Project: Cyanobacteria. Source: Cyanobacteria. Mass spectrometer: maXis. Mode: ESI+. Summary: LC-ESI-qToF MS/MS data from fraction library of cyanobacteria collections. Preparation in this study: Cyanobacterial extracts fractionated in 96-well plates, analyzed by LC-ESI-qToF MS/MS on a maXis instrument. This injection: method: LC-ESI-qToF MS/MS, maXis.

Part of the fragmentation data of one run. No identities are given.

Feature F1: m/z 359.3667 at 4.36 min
strong (>30%): 357.2065 109.0997 243.1381 357.1662 297.1876
medium (5-30%): 225.1255 251.1763 213.1612 345.3670 229.1531 299.2021 277.1774 210.1015 246.1696 305.1602 317.3129 135.1226 137.1299 149.0907 219.0937 331.2295 141.0726 136.0926 242.0874 267.0394 308.1499 309.1637 343.1260 140.1405 149.8359 209.0327 209.1450 215.0742 281.1092 295.1867 107.0497

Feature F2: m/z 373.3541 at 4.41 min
strong (>30%): 371.2161 204.0733 293.2080 133.1003 273.0886 189.1311 283.2029
medium (5-30%): 340.6929 221.0916 247.0960 287.1294 294.2071 149.0983 211.0913 347.6959 188.0555 299.0789 97.0987 221.1478 181.0437 361.8892 131.0884 229.0440 266.1949 289.1812 279.1667 302.1079 327.1236 175.1117 183.1219 193.0879 285.1126 153.0679 260.1104 281.2151 284.1089

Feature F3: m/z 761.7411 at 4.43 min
strong (>30%): 759.4115 391.2466 273.1441 397.1977 149.0944 382.2017 339.1886 381.2044 373.1793 759.2805 369.2036 373.2014
medium (5-30%): 413.1919 370.2074 451.2471 359.2201 184.8304 387.2112 395.1826 403.1425 758.4215 399.2143 521.2880 177.0498 283.0935 224.1406 410.2090 269.1836 318.1773 301.1851 374.1986 248.1562 494.2723 581.8520 178.0919 355.1953

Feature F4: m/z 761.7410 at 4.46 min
strong (>30%): 759.4079 759.4468 370.2005 369.2050 397.1990 391.2414 418.2277 383.2222 274.1509 372.1897 192.1090 382.2070
medium (5-30%): 163.1119 283.1639 403.2442 397.2297 450.1700 139.0680 298.0474 399.2111 330.1755 333.1325 339.1898 369.1654 214.0534 275.1451 464.2873 212.0667 302.1797 293.1552 185.0956 346.2097 609.2137 373.1887 383.1923 436.1501

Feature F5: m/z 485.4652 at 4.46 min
strong (>30%): 483.2708 210.1066 341.1632
medium (5-30%): 483.6595 193.1210 171.0957 416.6827 196.1163 481.0374 308.1490 413.6986 149.1032 456.1596 133.0728 206.1279 353.1919 137.0549 264.2570 406.2450 424.2402 121.1016 308.2188 372.1436 411.6653 448.0278 159.1138 177.0869 187.9546 344.2206 350.1752 417.2963 131.0878 199.1402 201.0882 221.0857 404.7183

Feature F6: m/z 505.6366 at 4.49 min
strong (>30%): 193.0989 129.0702 385.3249 163.0763 173.1300 189.1267 419.2374 164.0535 407.6699 475.2069 165.0746 389.3508 475.2720 119.0845 137.1294 193.2012 219.2137 321.1587 371.2841 487.4112 109.0661 431.3014 202.0995 206.1536 208.0091 291.1688 309.1137 131.0854 327.1811 342.1672 344.2242 388.1855 403.3223 447.2362 486.2764 187.0798

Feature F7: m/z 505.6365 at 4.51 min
strong (>30%): 294.2538 119.0826 469.4137 255.1348 487.4224 161.1309 207.0693 261.1130 431.2444 470.4027 179.0921 459.2126 107.0557 170.1136 175.1120 381.7133 358.2047 407.3107 121.0953 145.0967 216.1843 223.1590 253.2155 316.1934 345.3111 503.2589 95.0839 344.2322 466.3699 421.3268 444.2543 203.1763 231.0998 404.3228 443.2273 109.0621

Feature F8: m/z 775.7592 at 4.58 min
strong (>30%): 370.2152 339.1907 773.4088 573.2888 421.2368 271.1262 371.2104 303.1519 396.2318 344.1993 369.1989 418.2278 699.4069 289.1463 407.1529 704.4046 459.2301 539.3314 189.1327 247.1258 495.2700 566.8465 430.0720 494.2250
medium (5-30%): 233.0036 451.3245 427.2376 670.5516 360.2152 530.3032 349.1640 352.1935 380.2056 405.2672 253.1556 329.1719

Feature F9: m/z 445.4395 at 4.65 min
strong (>30%): 385.2307 387.2340 100.8841 381.2389 287.1055 361.2010 151.0756 119.0825 171.0933 264.1345 345.0484 180.0172 354.2012 367.0923 147.0776 141.0581 253.0666 386.2322 233.1916 281.0800 330.1361 226.1234 383.2191 443.2606 193.0549 285.1231 326.9801 406.1989 442.5068 253.1457 317.1670 327.1744 355.1230 381.2089 443.1688 167.1085

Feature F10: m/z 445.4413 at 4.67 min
strong (>30%): 385.2339
medium (5-30%): 386.2328 443.2802 359.2130 169.0486 238.1711 284.1631 358.2086 385.2945 216.8900 269.0960 188.1035 204.1106 363.1841 128.1137 171.0804 209.1188 187.0993 212.8357 309.1668 213.1625 197.1323 287.1968 268.1078 295.0702 325.6539 359.1771 301.1270 309.6674 361.6628 215.1790 383.1504 270.1743 344.6791 367.2237 443.1980

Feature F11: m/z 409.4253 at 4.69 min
strong (>30%): 321.1666 280.1630 281.1348 239.0890
medium (5-30%): 322.1705 293.1659 407.2371 407.2051 392.2517 282.1419 334.1655 171.0831 169.0445 279.1561 156.0394 391.2480 240.1452 295.1535 277.2124 307.0538 323.1689 310.1789 359.6940 382.7171 389.2575 289.1290 135.0383 281.1708 365.1949 156.9977 163.1047 373.6891 406.2859 250.1378 254.1411 277.1230

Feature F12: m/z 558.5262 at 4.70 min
strong (>30%): 229.1167 514.2958 287.1969 79.0405 267.1313 400.6821 512.6995 353.3706 249.1631 324.1476 127.0753 193.0800 117.0373 161.1285 179.1002 197.1463 156.0417 252.1275 149.0938 220.9294 401.2207 169.1004 186.0936 189.1244 212.1512 282.1479 377.1823 423.1670 361.1220 466.1424 473.2537 321.1416 363.1858 140.0674 147.1202 326.2216

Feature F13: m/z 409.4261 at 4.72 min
strong (>30%): 321.1654
medium (5-30%): 281.1355 391.2455 156.0377 322.1706 280.1641 309.1629 240.1314 320.1609 407.2348 392.2524 337.1581 323.1683 381.2427 329.1486 295.1485 331.1925
weak (<5%): 269.1342 169.0449 293.1732 370.1490 393.2625 407.2100 348.6950 355.2654 372.1938 266.1459 367.6815 207.0634 245.1212 165.0722 187.0447 271.1561 75.9262 131.9688 280.1286

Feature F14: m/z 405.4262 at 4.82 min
strong (>30%): 281.1366
medium (5-30%): 403.2491 402.2574 156.0357 280.1249 391.2475 187.1533 264.1211 225.1105 205.0849 240.1328 195.0949 320.1360 126.0631 188.0254 255.0358 296.1711 197.0797 213.1261 259.1259 315.2346 145.1050 105.0727 178.0520 181.1167 238.1183 269.1367 136.9733 311.0829 156.0587 167.0671 181.0570 199.1177 209.9335 209.0694 298.0748

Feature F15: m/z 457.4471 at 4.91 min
strong (>30%): 424.2257 411.2110 359.1436 439.2431
medium (5-30%): 425.2282 426.2204 341.1339 412.2151 219.0605 400.2141 317.1035 156.0370 236.2030 193.0478 455.1916 201.0312 307.2124 268.1234 323.1979 245.0754 440.2545 218.0589 333.1303 301.0985 261.1012 369.1967 185.0181 385.2231 177.0497 228.1562 306.1555 383.2144 165.0503 250.0784 429.1849 223.0920

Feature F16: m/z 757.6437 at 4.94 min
strong (>30%): 395.1683 367.1329 281.1049 309.1297 481.2050 471.1800 567.2477 382.2141 381.2018 753.3903 413.1909 397.1954 299.1141 261.1125 303.1532 400.2231 203.1418 557.2204 453.1823 325.2008 154.0961 230.1172 397.2232
medium (5-30%): 371.2134 405.2707 294.8917 339.1848 347.1802 430.1779 496.2072 149.0995 201.0937 329.1636 335.2202 365.2104 224.0929

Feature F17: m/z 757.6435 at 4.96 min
strong (>30%): 395.1623 309.1273 367.1337 471.1800 557.2207 481.2007 355.1847 567.2374 281.0981 177.0839 385.1427 396.2293 396.1634 558.2257 413.1880 385.1958 309.1902 220.9433 299.1206
medium (5-30%): 386.2193 402.1357 624.2497 181.1237 310.1411 353.2036 433.9330 195.0662 386.1500 459.2435 178.1075 508.1973 190.0991 549.2360 397.1712 453.1642 518.7845

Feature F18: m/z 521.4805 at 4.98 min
strong (>30%): 264.1547 258.1120 134.0526
medium (5-30%): 204.1042 280.0960 230.1166 216.1046 260.1196 490.6992 315.2236 259.1221 440.9206 165.0463 239.2278 257.9642 207.1029 129.0691 435.1401 264.1952 145.0560 325.1631 417.2509 322.1754 363.1882 112.0716 385.1643 247.0684 518.1775 167.0566 185.1387 519.6235 184.0735 152.0673 265.1656 441.2841 307.1557

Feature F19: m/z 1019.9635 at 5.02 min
strong (>30%): 521.2615 522.2650
medium (5-30%): 264.1561 523.2724
weak (<5%): 265.1620 433.2479 521.4307 313.1714 446.5171 153.0852 257.1472 275.0890 435.4149 331.1236 434.2656 281.0931 567.1199 149.0935 339.0312 341.7332 309.0859 597.8580 259.1118 324.1447 373.2423 488.2919 509.1543 524.7034 465.0896 613.3100 727.4133 1015.6616 301.1162 325.2298 221.1212 415.3232

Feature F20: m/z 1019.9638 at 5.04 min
strong (>30%): 521.2628 522.2651
medium (5-30%): 264.1555 523.2640
weak (<5%): 265.1585 258.1133 154.0740 280.0925 240.1525 607.3832 399.2010 327.1957 831.3138 215.1501 603.3881 456.8654 580.1351 596.3069 199.1627 521.1087 522.1085 246.1470 306.1055 436.2457 523.3687 511.1858 524.2788 259.1108 635.3719 1017.5267 1017.6346 171.1114 298.1334 653.3600 685.2583 281.0883

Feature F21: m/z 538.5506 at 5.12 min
strong (>30%): 121.1017 259.1551 338.9984 368.1395 490.2596 312.1617 536.3071 534.4756 279.1868 302.2223 412.2189 479.1717 211.1666 443.1808 241.1435 306.0952 204.1416 424.1494 498.5910 118.1181 214.0914 441.2267 435.1992 467.7327 179.1064 186.0717 281.1119 332.1275 164.9138 369.0410 489.4889 498.4907 381.2556 462.1805 358.2534 462.2661

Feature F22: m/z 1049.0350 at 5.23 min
strong (>30%): 572.3101 573.3136
medium (5-30%): 574.3149 499.2754
weak (<5%): 500.2835

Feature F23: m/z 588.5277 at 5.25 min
strong (>30%): 268.1306 371.1966 555.3264 225.1103 120.0814 377.1280 429.7498 573.3311 147.1177 233.0854 326.2969 357.1680 277.1195 214.0887 239.0963 193.0605 259.2194 246.1193 304.1421 388.1902 220.1402 339.1233 121.0646 161.0551 469.1199 469.1974 483.1659 561.1232 586.3014 233.1522 275.0927 569.3738 167.1034 275.1158 375.2446 250.1534

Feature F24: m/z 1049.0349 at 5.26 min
strong (>30%): 572.3099 573.3115
medium (5-30%): 574.3146 499.2754
weak (<5%): 500.2793 575.3168

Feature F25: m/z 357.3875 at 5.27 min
strong (>30%): 339.1618 299.1996 113.0610 237.0819 165.0927 327.1743 185.1175 156.0913 163.1108 244.1875 157.0324 271.2053 149.1058 185.0715 192.0842 249.0184 257.1811 263.2393 169.0510 287.9288 187.1481 164.0232 222.1345 242.2975 215.9852 133.0155 175.1488 243.1345 179.1026 279.1950 277.1525 331.1636 143.0812 265.1995 355.1953 171.1167

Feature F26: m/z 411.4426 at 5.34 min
strong (>30%): 309.1681 156.0374 169.0471 268.1630 393.2571 297.1649
medium (5-30%): 283.1497 284.1527 311.1704 310.1662 109.0976 198.0822 211.0903 409.2527 255.1378 324.1909 269.1685 395.2719 302.8564 96.0177 229.0748 300.1570 318.0826 304.1530 390.7197 391.2541 194.1739 239.1204 279.1024 346.6515 347.6896 290.1249 337.2320 170.0723 185.1422 239.0874

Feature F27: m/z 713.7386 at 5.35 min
strong (>30%): 153.0930 105.0680 182.0202 473.2802 417.1797 634.2689 131.0836 231.0699 557.2374 531.3441 233.1465 235.1134 287.1196 289.1692 205.0433 251.1051 381.2203 426.9952 521.2102 537.1992 291.2037 309.0798 356.1857 642.4204 287.1466 401.2284 465.1339 197.1244 399.1982 495.2433 641.3566 111.0391 258.1349 696.4056 709.3622 241.0915

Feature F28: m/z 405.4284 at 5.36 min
strong (>30%): 403.2459 263.2337 403.2804 257.1721 279.1373 240.0851 339.1638 142.0753 322.1659 323.6820 143.0861 238.1773 306.2558 378.1529 382.6938 187.1122 167.0623 185.1014 93.0671 157.1000 230.1269 343.1663 357.1773 370.1395 175.0858 216.1054 262.1786 289.1527 332.1896 163.0056 218.0932 250.0843 276.1334 311.8423 315.1400
medium (5-30%): 109.0986

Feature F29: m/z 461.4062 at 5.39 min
strong (>30%): 359.1461 429.1847 341.1367 317.0972
medium (5-30%): 342.1408 289.1025 399.2114 332.1248 291.1255 199.1519 327.1204 413.2316 287.1261 303.1172 315.1158 219.0618 127.0362 458.2434 360.1534 400.2282 193.0448 333.1309 292.1228 353.2173 430.1857 245.0779 331.1529 293.1246 328.1144 414.2394 459.2501 385.2360 281.1256 151.1089 244.0572 220.8761

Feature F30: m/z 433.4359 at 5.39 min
strong (>30%): 224.1007 169.0464
medium (5-30%): 265.1055 306.1766 156.0374 225.1064 415.2486 306.1357 275.1027 145.0997 308.1938 377.2827 358.1974 179.1428 333.1768 137.0575 334.1327 149.0428 166.9980 371.2352 251.1837 296.2130 416.2470 243.0758 170.0544 253.1043 256.0893 417.1427 165.0213 183.0577 241.1083 289.1696 319.1656 416.1233 151.9084 216.1112
